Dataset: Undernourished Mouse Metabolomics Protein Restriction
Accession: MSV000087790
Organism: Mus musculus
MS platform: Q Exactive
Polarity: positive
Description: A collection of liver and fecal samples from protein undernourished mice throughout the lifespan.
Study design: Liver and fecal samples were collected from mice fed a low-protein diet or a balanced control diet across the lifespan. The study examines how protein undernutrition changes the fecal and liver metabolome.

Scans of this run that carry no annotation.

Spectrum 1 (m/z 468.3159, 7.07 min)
<Mz>57.0710 60.0819 71.0741 86.0977 95.0870 98.9858 104.1086 105.0715 125.0018 184.0762 397.3169 415.3267 450.3019 468.3159</Mz>
<y>3 13 5 47 3 3 93 3 23 100 5 12 10 40</y>

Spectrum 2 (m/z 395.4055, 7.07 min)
<Mz>57.0709 58.0663 67.0552 81.0711 84.0821 95.0871 123.1187 256.2670 322.3142 378.3779 395.4052</Mz>
<y>4 58 4 18 97 3 38 6 4 6 100</y>

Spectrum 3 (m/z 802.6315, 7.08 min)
<Mz>81.0711 93.0716 95.0869 107.0871 121.1029 133.1032 135.1187 147.1189 149.1350 161.1351 339.2726 357.2839 375.2950 410.3325</Mz>
<y>9 7 11 9 7 7 8 8 7 7 9 100 14 13</y>

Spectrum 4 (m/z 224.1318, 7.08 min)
<Mz>56.9433 58.0662 60.0820 79.0555 91.0556 93.0714 113.9655 121.0667 131.9764 141.9608 155.9767 159.9716 165.0573 224.1315</Mz>
<y>8 16 9 21 18 69 32 25 8 14 8 19 37 100</y>

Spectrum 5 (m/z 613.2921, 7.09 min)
<Mz>126.0239 157.1038 159.1192 199.1510 208.0670 209.1355 213.1668 227.1466 319.2464 337.2572 462.2741 480.2847 498.2962 516.3073</Mz>
<y>60 9 11 10 14 20 10 17 20 36 100 59 42 17</y>

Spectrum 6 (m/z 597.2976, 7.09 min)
<Mz>81.0712 95.0868 107.0873 119.0873 121.1032 126.0239 135.1183 147.1192 161.1347 201.1672 208.0667 339.2737 464.2897 482.3007</Mz>
<y>7 7 10 7 8 43 7 7 7 12 7 8 100 18</y>

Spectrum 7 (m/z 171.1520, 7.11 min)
<Mz>55.0553 72.0455 83.0867 89.0722 100.1131 145.8285 147.9467 171.1518</Mz>
<y>19 100 31 89 5 3 4 99</y>

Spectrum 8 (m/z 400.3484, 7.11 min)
<Mz>60.0819 85.0297 133.0627 341.2741 400.3476</Mz>
<y>11 100 5 4 49</y>

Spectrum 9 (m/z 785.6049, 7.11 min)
<Mz>81.0711 93.0714 95.0869 107.0872 109.1029 121.1031 133.1032 135.1189 147.1190 149.1347 161.1349 215.1828 339.2729 357.2839</Mz>
<y>13 8 13 11 9 10 8 10 8 7 8 8 11 100</y>

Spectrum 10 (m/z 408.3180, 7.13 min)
<Mz>81.0712 93.0713 95.0870 107.0872 109.1029 121.1031 136.0447 145.1036 149.1346 309.2623 337.2573 355.2680 373.2791 391.2898</Mz>
<y>70 29 34 31 23 25 25 37 18 46 24 100 94 25</y>

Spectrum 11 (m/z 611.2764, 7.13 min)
<Mz>119.0873 126.0239 208.0672 209.1358 227.1456 235.1521 253.1610 335.2421 353.2506 460.2582 478.2693 496.2813 514.2914 531.3168</Mz>
<y>10 71 24 17 15 14 12 53 13 45 100 26 66 16</y>

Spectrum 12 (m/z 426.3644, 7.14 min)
<Mz>57.0346 60.0819 85.0297 144.1043 426.3638</Mz>
<y>3 11 100 3 51</y>

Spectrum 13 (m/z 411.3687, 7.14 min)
<Mz>69.0708 81.0711 93.0713 95.0870 105.0714 109.1029 121.1030 149.0984 174.1066 175.1144 189.1302 203.1461 358.2868 411.3694</Mz>
<y>8 6 6 5 4 5 6 100 11 16 82 11 14 13</y>

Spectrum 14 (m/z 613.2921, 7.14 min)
<Mz>126.0239 145.1033 157.1037 159.1191 199.1513 208.0669 209.1357 227.1467 319.2466 337.2574 462.2740 480.2847 498.2956 516.3063</Mz>
<y>59 9 10 11 10 15 20 14 17 34 100 63 44 19</y>

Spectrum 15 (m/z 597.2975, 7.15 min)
<Mz>93.0713 95.0870 107.0871 119.0874 121.1031 126.0239 133.1030 147.1192 159.1190 201.1667 215.1831 339.2741 464.2897 482.2994</Mz>
<y>8 8 9 7 8 40 8 9 7 14 7 7 100 18</y>

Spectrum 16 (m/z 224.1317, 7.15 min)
<Mz>56.9434 58.0662 72.9383 79.0555 91.0556 93.0713 97.9702 113.9655 121.0668 131.9766 141.9608 159.9717 165.0571 224.1315</Mz>
<y>8 13 8 22 18 57 8 40 22 11 15 24 36 100</y>

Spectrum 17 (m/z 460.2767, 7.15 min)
<Mz>69.0347 91.0557 107.0872 119.0874 135.0825 165.0935 281.1424 415.2174</Mz>
<y>3 3 16 100 23 4 4 9</y>

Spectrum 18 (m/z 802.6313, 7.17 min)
<Mz>81.0710 93.0712 95.0869 107.0871 109.1030 121.1029 135.1182 147.1192 149.1348 161.1350 339.2733 357.2837 375.2953 410.3321</Mz>
<y>10 7 12 8 7 7 7 9 7 7 7 100 15 11</y>

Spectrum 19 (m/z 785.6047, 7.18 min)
<Mz>81.0712 93.0714 95.0871 105.0716 107.0872 109.1029 119.0875 121.1031 135.1190 147.1191 149.1349 215.1829 339.2733 357.2841</Mz>
<y>16 9 13 9 14 10 9 10 11 10 8 8 11 100</y>

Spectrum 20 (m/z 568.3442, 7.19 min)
<Mz>60.0819 71.0741 86.0977 98.9857 104.1086 109.1029 125.0018 126.0239 137.0983 165.0936 184.0762 416.2883 550.3386 568.3497</Mz>
<y>15 5 54 4 100 4 27 8 6 62 91 4 8 32</y>

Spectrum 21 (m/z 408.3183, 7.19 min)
<Mz>81.0710 93.0713 95.0869 105.0716 107.0872 109.1028 119.0875 121.1030 133.1033 135.1190 147.1196 215.1830 339.2722 357.2838</Mz>
<y>11 6 12 8 10 7 6 10 8 11 8 7 8 100</y>

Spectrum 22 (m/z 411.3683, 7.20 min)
<Mz>69.0710 81.0711 83.0868 84.0820 93.0713 95.0871 121.1030 149.0984 174.1064 175.1144 189.1303 203.1462 358.2878 411.3674</Mz>
<y>7 6 5 14 5 6 7 93 14 22 100 13 7 20</y>

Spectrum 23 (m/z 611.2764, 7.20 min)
<Mz>126.0239 208.0669 209.1360 227.1464 235.1520 253.1620 317.2307 335.2419 353.2538 460.2579 478.2694 496.2803 514.2915 531.3173</Mz>
<y>68 24 15 16 16 11 15 49 11 38 100 22 61 18</y>

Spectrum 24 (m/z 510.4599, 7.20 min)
<Mz>81.0712 95.0873 99.9124 109.1023 118.0877 149.0984 165.0938 175.1142 189.1305 203.1461 411.3679 429.3807 457.3372 475.3511</Mz>
<y>10 8 6 5 8 65 6 7 100 11 39 9 6 6</y>

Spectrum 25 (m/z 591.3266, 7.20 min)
<Mz>124.0775 136.0776 138.0935 164.0730 180.1047 214.1491 273.1638 299.1441 301.1592 303.1747 343.1706 466.2404 467.2429 591.3254</Mz>
<y>8 7 4 5 57 6 13 14 100 27 23 16 8 16</y>

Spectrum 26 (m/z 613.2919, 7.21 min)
<Mz>119.0874 126.0239 157.1036 159.1194 199.1511 208.0668 209.1356 227.1467 319.2461 337.2572 462.2737 480.2847 498.2953 516.3067</Mz>
<y>11 63 11 12 12 13 19 16 19 36 100 52 43 20</y>

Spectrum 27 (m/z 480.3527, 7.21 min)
<Mz>60.0819 71.0742 86.0977 104.1086 125.0019 126.0240 184.0763 480.3516</Mz>
<y>11 4 24 100 16 4 15 29</y>

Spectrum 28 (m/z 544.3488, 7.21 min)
<Mz>60.0819 71.0741 86.0977 98.9856 104.1086 125.0018 152.0587 184.0761 526.3354 544.3480</Mz>
<y>18 7 58 4 98 30 6 100 7 34</y>

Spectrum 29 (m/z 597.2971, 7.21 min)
<Mz>81.0712 95.0870 107.0872 119.0873 121.1028 126.0239 133.1034 161.1349 201.1666 208.0674 215.1835 339.2733 464.2896 482.2997</Mz>
<y>9 10 10 8 9 45 9 7 15 8 9 8 100 18</y>

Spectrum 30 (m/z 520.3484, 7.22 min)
<Mz>60.0819 71.0741 81.0712 86.0977 104.1086 125.0018 184.0762 502.3356 520.3478</Mz>
<y>16 6 3 51 90 28 100 7 38</y>

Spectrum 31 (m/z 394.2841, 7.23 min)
<Mz>55.0554 67.0554 69.0710 79.0554 81.0711 93.0713 95.0870 107.0872 109.1029 121.1030 122.0289 123.1188 135.1188 149.1349</Mz>
<y>10 17 30 14 100 30 53 31 36 28 45 22 19 20</y>

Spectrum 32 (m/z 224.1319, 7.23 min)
<Mz>56.9434 58.0663 72.9382 79.0555 91.0557 93.0714 113.9655 121.0667 131.9766 141.9609 159.9717 165.0572 200.9754 224.1315</Mz>
<y>12 12 13 20 15 72 49 23 11 18 27 38 10 100</y>

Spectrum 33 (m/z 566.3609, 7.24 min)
<Mz>55.0553 69.0709 81.0713 95.0872 109.1030 126.0241 137.0980 149.0983 165.0937 203.1101 205.1253 413.3473 441.3437 566.3593</Mz>
<y>7 11 9 9 8 21 9 9 100 11 21 10 13 14</y>

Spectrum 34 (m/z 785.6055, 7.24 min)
<Mz>81.0711 93.0713 95.0870 107.0872 109.1029 121.1031 133.1032 135.1189 147.1192 149.1348 161.1349 215.1826 339.2732 357.2839</Mz>
<y>14 8 14 12 9 10 8 11 8 7 7 7 10 100</y>

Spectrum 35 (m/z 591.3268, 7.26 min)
<Mz>120.0824 124.0776 138.0935 180.1046 214.1490 227.1215 273.1636 299.1435 301.1591 303.1748 343.1695 466.2403 467.2443 591.3221</Mz>
<y>3 11 4 53 4 3 13 11 100 28 5 12 6 4</y>

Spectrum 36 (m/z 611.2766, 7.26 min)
<Mz>126.0238 208.0670 209.1352 227.1463 235.1512 253.1622 317.2320 335.2417 353.2529 460.2585 478.2698 496.2798 514.2908 531.3223</Mz>
<y>85 20 14 17 13 12 16 54 15 44 100 35 55 14</y>

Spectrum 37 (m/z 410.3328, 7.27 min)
<Mz>81.0711 93.0713 95.0869 105.0714 107.0872 109.1030 121.1031 133.1033 135.1195 147.1191 161.1352 215.1821 339.2729 357.2837</Mz>
<y>14 10 12 9 12 9 9 9 10 8 8 7 10 100</y>

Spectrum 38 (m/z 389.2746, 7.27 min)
<Mz>55.0553 69.0710 81.0711 95.0869 107.0873 109.1028 149.0985 165.0936 177.0941 191.1102 205.1251 343.2664 371.2632 389.2721</Mz>
<y>14 18 15 10 11 10 18 100 12 11 17 11 27 14</y>

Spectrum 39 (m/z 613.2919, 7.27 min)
<Mz>126.0239 157.1036 159.1193 199.1513 208.0669 209.1357 213.1670 227.1465 319.2469 337.2572 462.2739 480.2848 498.2958 516.3061</Mz>
<y>58 10 12 12 13 18 11 14 19 33 100 60 45 18</y>

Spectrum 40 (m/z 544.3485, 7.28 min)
<Mz>60.0819 71.0740 79.0553 86.0977 104.1086 125.0018 152.0589 184.0762 526.3350 544.3477</Mz>
<y>19 5 3 51 98 26 11 100 9 37</y>

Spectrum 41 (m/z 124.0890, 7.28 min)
<Mz>72.0404 78.1018 83.0615 96.0452 107.0622 124.0889</Mz>
<y>4 4 16 4 6 100</y>

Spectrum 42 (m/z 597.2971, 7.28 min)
<Mz>81.0710 95.0869 107.0871 119.0871 121.1031 126.0238 133.1034 147.1190 149.1349 201.1669 215.1828 339.2732 464.2898 482.3016</Mz>
<y>10 10 13 10 9 45 8 9 8 15 9 8 100 21</y>

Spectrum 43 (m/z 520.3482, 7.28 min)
<Mz>60.0819 71.0741 86.0977 98.9856 104.1086 125.0018 184.0761 502.3369 520.3477</Mz>
<y>17 5 53 4 92 29 100 8 32</y>

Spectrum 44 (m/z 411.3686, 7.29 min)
<Mz>55.0553 69.0710 81.0711 84.0819 93.0714 95.0870 121.1034 149.0984 174.1067 175.1143 189.1302 203.1458 358.2874 411.3683</Mz>
<y>5 10 8 7 6 7 5 81 18 29 100 15 25 23</y>

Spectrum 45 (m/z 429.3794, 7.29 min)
<Mz>67.0555 69.0709 81.0709 83.0867 93.0712 95.0871 121.1031 149.0984 174.1065 175.1142 189.1302 203.1465 411.3687</Mz>
<y>3 6 5 4 6 5 6 100 8 10 69 9 8</y>

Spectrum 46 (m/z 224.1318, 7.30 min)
<Mz>56.9433 58.0662 72.9382 79.0554 91.0556 93.0713 97.9703 113.9654 121.0666 141.9606 159.9716 165.0572 200.9749 224.1315</Mz>
<y>13 13 10 21 18 61 10 52 22 28 36 36 10 100</y>

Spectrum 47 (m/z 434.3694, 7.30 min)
<Mz>69.0710 81.0710 93.0712 95.0870 105.0714 107.0873 109.1029 119.0873 135.1190 147.1188 161.1346 175.1510 215.1825 399.3316</Mz>
<y>14 25 13 30 11 18 20 12 18 11 14 15 13 100</y>

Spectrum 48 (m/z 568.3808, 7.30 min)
<Mz>67.0553 69.0711 81.0712 86.0977 95.0870 104.1086 109.1029 125.0016 126.0238 137.0984 165.0935 166.0969 184.0762 416.2877</Mz>
<y>5 4 4 12 4 20 6 6 10 12 100 5 20 8</y>

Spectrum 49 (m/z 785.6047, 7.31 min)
<Mz>81.0711 93.0713 95.0869 107.0871 109.1028 119.0873 121.1031 133.1032 135.1189 147.1190 161.1349 215.1826 339.2731 357.2837</Mz>
<y>13 8 13 11 9 7 9 7 10 7 7 7 11 100</y>

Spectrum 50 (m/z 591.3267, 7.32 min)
<Mz>124.0776 138.0936 180.1046 214.1487 241.1362 242.1444 273.1636 299.1430 301.1590 303.1746 343.1698 466.2400 467.2439 591.3259</Mz>
<y>10 4 50 3 4 4 15 12 100 24 5 11 9 3</y>

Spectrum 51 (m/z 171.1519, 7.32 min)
<Mz>55.0553 72.0455 83.0868 89.0723 100.1135 111.0931 171.1517</Mz>
<y>21 94 28 87 5 4 100</y>

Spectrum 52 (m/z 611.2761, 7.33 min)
<Mz>126.0239 208.0671 209.1354 227.1453 235.1515 253.1628 317.2323 335.2414 353.2524 460.2577 478.2691 496.2806 514.2917 531.3168</Mz>
<y>68 23 14 18 21 13 17 60 15 45 100 23 56 18</y>

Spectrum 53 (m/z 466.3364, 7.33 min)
<Mz>60.0819 71.0740 75.0274 86.0977 98.9855 104.1086 125.0018 149.0985 181.0285 184.0762 189.1303 240.1033 430.3203 466.3361</Mz>
<y>17 11 14 82 7 94 50 9 12 37 7 11 12 100</y>

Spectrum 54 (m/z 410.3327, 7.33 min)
<Mz>81.0712 93.0713 95.0869 105.0714 107.0872 109.1031 121.1032 133.1030 135.1189 147.1191 161.1348 215.1833 339.2739 357.2838</Mz>
<y>15 8 13 6 11 9 8 9 9 8 6 8 10 100</y>

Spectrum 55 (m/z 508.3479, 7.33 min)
<Mz>60.0819 69.0708 71.0741 86.0977 104.1086 125.0018 149.0984 184.0761 490.3372 508.3472</Mz>
<y>14 4 6 52 94 30 4 100 9 42</y>

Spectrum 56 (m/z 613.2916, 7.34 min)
<Mz>105.0715 126.0239 157.1035 159.1193 199.1512 208.0668 209.1354 227.1466 319.2467 337.2572 462.2738 480.2846 498.2956 516.3065</Mz>
<y>12 78 12 14 16 18 24 17 24 43 100 65 46 20</y>

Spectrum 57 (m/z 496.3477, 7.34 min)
<Mz>60.0819 86.0977 104.1085 125.0017 184.0761 496.3469</Mz>
<y>6 32 3 22 100 4</y>

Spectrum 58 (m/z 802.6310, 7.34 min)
<Mz>81.0711 95.0868 107.0872 109.1029 119.0872 121.1031 133.1033 135.1189 147.1189 149.1348 339.2733 357.2838 375.2947 410.3313</Mz>
<y>12 12 10 9 8 9 8 13 9 8 7 100 13 11</y>

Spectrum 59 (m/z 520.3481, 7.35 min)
<Mz>60.0819 67.0554 71.0741 86.0977 104.1086 125.0018 184.0762 502.3372 520.3475</Mz>
<y>15 3 5 49 90 24 100 7 39</y>

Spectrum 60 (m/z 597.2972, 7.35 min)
<Mz>81.0711 95.0869 107.0871 119.0876 126.0239 135.1189 145.1035 147.1189 175.1508 201.1672 215.1829 339.2744 464.2899 482.3007</Mz>
<y>9 8 9 7 46 8 8 9 8 12 8 10 100 17</y>

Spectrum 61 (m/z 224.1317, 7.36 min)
<Mz>56.9434 58.0662 72.9381 79.0554 91.0556 93.0713 97.9703 113.9655 121.0666 131.9763 141.9609 159.9716 165.0571 224.1315</Mz>
<y>11 15 11 19 15 67 11 55 21 14 26 35 36 100</y>

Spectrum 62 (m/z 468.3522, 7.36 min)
<Mz>60.0819 71.0740 86.0977 104.1086 125.0018 184.0761 415.3272</Mz>
<y>14 4 35 100 20 45 4</y>

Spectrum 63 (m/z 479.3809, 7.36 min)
<Mz>55.0554 67.0554 69.0710 81.0711 83.0867 95.0870 109.1029 123.1187 149.0984 165.0936 205.1258 425.3478 435.2679 443.3568</Mz>
<y>7 9 17 22 8 22 12 7 7 100 14 29 11 10</y>

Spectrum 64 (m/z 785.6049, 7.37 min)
<Mz>81.0711 93.0713 95.0870 107.0872 109.1028 119.0874 121.1031 133.1032 135.1188 147.1191 161.1350 215.1826 339.2729 357.2838</Mz>
<y>14 8 14 11 9 7 9 8 10 9 8 7 10 100</y>

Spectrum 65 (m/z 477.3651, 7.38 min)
<Mz>55.0553 67.0553 69.0709 81.0711 93.0713 95.0871 107.0869 109.1028 137.0980 149.0989 165.0935 177.0938 205.1254 459.3541</Mz>
<y>5 7 6 12 5 8 5 7 8 7 100 6 11 5</y>

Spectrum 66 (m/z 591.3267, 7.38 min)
<Mz>124.0777 138.0936 180.1048 241.1365 273.1637 299.1437 300.1464 301.1591 303.1747 343.1706 466.2394 467.2442 591.3273</Mz>
<y>11 4 50 3 11 13 3 100 29 12 15 10 7</y>

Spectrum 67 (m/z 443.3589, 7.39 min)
<Mz>55.0553 67.0552 69.0710 81.0711 83.0866 95.0870 109.1028 123.1186 137.0982 149.0983 165.0936 205.1256 231.1419 425.3457</Mz>
<y>7 7 17 22 6 18 12 6 7 12 100 10 5 10</y>

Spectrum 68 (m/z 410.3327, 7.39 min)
<Mz>81.0711 93.0714 95.0870 105.0714 107.0873 109.1027 119.0874 121.1031 133.1035 135.1192 161.1350 215.1825 339.2729 357.2838</Mz>
<y>14 9 14 8 10 7 9 10 7 9 7 7 11 100</y>

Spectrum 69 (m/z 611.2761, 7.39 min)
<Mz>126.0238 157.1032 199.1509 208.0670 209.1357 227.1459 235.1512 317.2298 335.2420 460.2586 478.2692 496.2779 514.2910 531.3181</Mz>
<y>76 13 10 16 11 19 11 15 56 42 100 25 63 16</y>

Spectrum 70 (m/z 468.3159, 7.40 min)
<Mz>57.0710 60.0819 71.0740 86.0977 98.9857 104.1086 125.0018 184.0761 397.3147 415.3264 450.3055</Mz>
<y>3 13 5 44 3 100 23 71 5 8 5</y>

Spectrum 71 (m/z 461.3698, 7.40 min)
<Mz>55.0553 67.0554 69.0709 81.0711 95.0869 109.1029 119.0873 149.0984 165.0936 177.0938 191.1096 205.1255 217.1255 425.3478</Mz>
<y>10 11 22 28 22 15 7 8 100 8 8 12 7 20</y>

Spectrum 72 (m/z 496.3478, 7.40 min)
<Mz>60.0819 86.0977 104.1086 125.0018 184.0762 496.3470</Mz>
<y>6 28 7 18 100 6</y>

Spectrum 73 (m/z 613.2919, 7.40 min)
<Mz>126.0239 157.1035 159.1192 199.1512 208.0668 209.1358 213.1665 227.1466 319.2469 337.2573 462.2738 480.2849 498.2957 516.3069</Mz>
<y>66 10 10 12 12 19 11 15 20 34 100 60 40 17</y>

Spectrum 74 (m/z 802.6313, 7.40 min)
<Mz>81.0710 95.0869 107.0871 109.1028 121.1030 133.1031 135.1189 147.1191 161.1349 215.1823 339.2726 357.2836 375.2944 410.3319</Mz>
<y>11 12 9 7 10 7 11 9 7 8 9 100 12 10</y>

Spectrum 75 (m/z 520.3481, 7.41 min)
<Mz>60.0819 71.0740 81.0710 86.0977 98.9859 104.1086 125.0017 184.0762 502.3350 520.3481</Mz>
<y>14 6 3 52 3 92 26 100 6 38</y>

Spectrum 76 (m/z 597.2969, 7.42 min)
<Mz>81.0712 93.0712 107.0870 119.0873 126.0238 135.1190 145.1036 161.1347 201.1665 208.0669 215.1830 339.2727 464.2895 482.3006</Mz>
<y>7 8 10 7 39 7 7 9 12 8 8 10 100 15</y>

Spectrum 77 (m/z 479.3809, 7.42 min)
<Mz>55.0553 67.0553 69.0710 81.0711 83.0867 95.0871 109.1028 123.1188 137.1343 149.0990 165.0935 203.1095 205.1253 425.3480</Mz>
<y>8 10 18 26 8 21 15 8 7 7 100 6 13 27</y>

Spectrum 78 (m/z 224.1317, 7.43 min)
<Mz>56.9433 58.0662 60.0819 79.0553 91.0556 93.0713 97.9703 113.9654 121.0666 131.9762 141.9608 159.9715 165.0571 224.1314</Mz>
<y>17 15 11 22 19 70 15 63 25 14 26 33 41 100</y>

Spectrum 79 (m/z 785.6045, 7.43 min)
<Mz>81.0711 93.0713 95.0869 107.0871 109.1028 121.1031 133.1032 135.1188 147.1190 149.1347 161.1349 215.1827 339.2730 357.2837</Mz>
<y>13 7 12 11 8 7 6 9 8 7 7 7 10 100</y>

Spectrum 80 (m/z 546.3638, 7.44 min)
<Mz>60.0819 71.0740 86.0977 98.9858 104.1086 125.0017 184.0761 528.3525 546.3632</Mz>
<y>17 7 57 3 99 31 100 7 41</y>

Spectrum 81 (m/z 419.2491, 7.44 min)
<Mz>57.0709 71.0866 81.0710 85.1024 93.0714 95.0869 107.0871 123.1185 149.0256 154.0649 197.0838 231.1046 237.1155 401.2380</Mz>
<y>23 40 23 22 14 20 8 9 32 10 100 8 8 9</y>

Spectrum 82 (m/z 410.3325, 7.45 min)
<Mz>81.0712 93.0714 95.0870 105.0716 107.0871 109.1028 119.0874 121.1030 133.1034 135.1189 147.1190 161.1354 339.2722 357.2840</Mz>
<y>16 9 17 7 11 9 7 8 8 10 7 9 9 100</y>

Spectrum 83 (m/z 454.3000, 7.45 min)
<Mz>57.0346 57.0710 62.0611 71.0865 81.0712 83.0867 85.0297 85.1024 95.0869 98.9857 104.1084 282.2819 313.2781 393.2455</Mz>
<y>7 25 28 16 8 7 46 9 9 6 7 9 100 7</y>

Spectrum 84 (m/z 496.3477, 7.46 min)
<Mz>57.0710 60.0818 71.0740 86.0976 98.9856 104.1085 125.0017 184.0760 478.3359 496.3465</Mz>
<y>3 14 5 47 3 73 26 100 6 29</y>

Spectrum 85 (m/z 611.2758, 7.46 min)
<Mz>126.0239 208.0669 209.1354 227.1461 235.1516 253.1625 317.2317 335.2422 353.2531 460.2580 478.2691 496.2802 514.2911 531.3159</Mz>
<y>80 21 11 17 14 14 17 46 13 43 100 27 59 13</y>

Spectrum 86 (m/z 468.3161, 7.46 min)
<Mz>57.0709 60.0819 71.0740 86.0977 95.0870 98.9855 104.1085 107.0871 125.0018 184.0761 397.3157 415.3253 450.3057 468.3103</Mz>
<y>3 17 4 43 3 4 100 3 25 75 6 9 6 31</y>

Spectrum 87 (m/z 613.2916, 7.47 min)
<Mz>107.0871 126.0238 159.1191 199.1509 208.0667 209.1355 213.1669 227.1464 319.2462 337.2570 462.2738 480.2844 498.2951 516.3067</Mz>
<y>10 58 10 12 11 18 9 13 18 30 100 56 44 18</y>

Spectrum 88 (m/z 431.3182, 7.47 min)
<Mz>57.0709 60.0455 69.0710 83.0868 88.0406 106.0515 116.0360 145.0630 163.0734 280.2667 298.2783 326.2735 395.2946 413.3063</Mz>
<y>13 49 22 14 13 100 47 100 16 22 30 80 18 57</y>

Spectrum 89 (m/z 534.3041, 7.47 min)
<Mz>60.0819 71.0741 86.0977 104.1086 475.2292 534.3024</Mz>
<y>4 4 23 100 28 21</y>

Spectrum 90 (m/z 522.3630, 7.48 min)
<Mz>60.0819 86.0977 104.1086 125.0017 184.0761 522.3632</Mz>
<y>7 34 5 23 100 4</y>

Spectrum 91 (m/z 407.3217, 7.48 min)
<Mz>55.0553 57.0710 69.0710 71.0867 81.0710 83.0867 85.1024 97.1027 109.1030 111.1185 121.1031 151.0774 165.0935 371.3006</Mz>
<y>43 62 100 55 20 82 23 61 20 33 19 22 29 21</y>
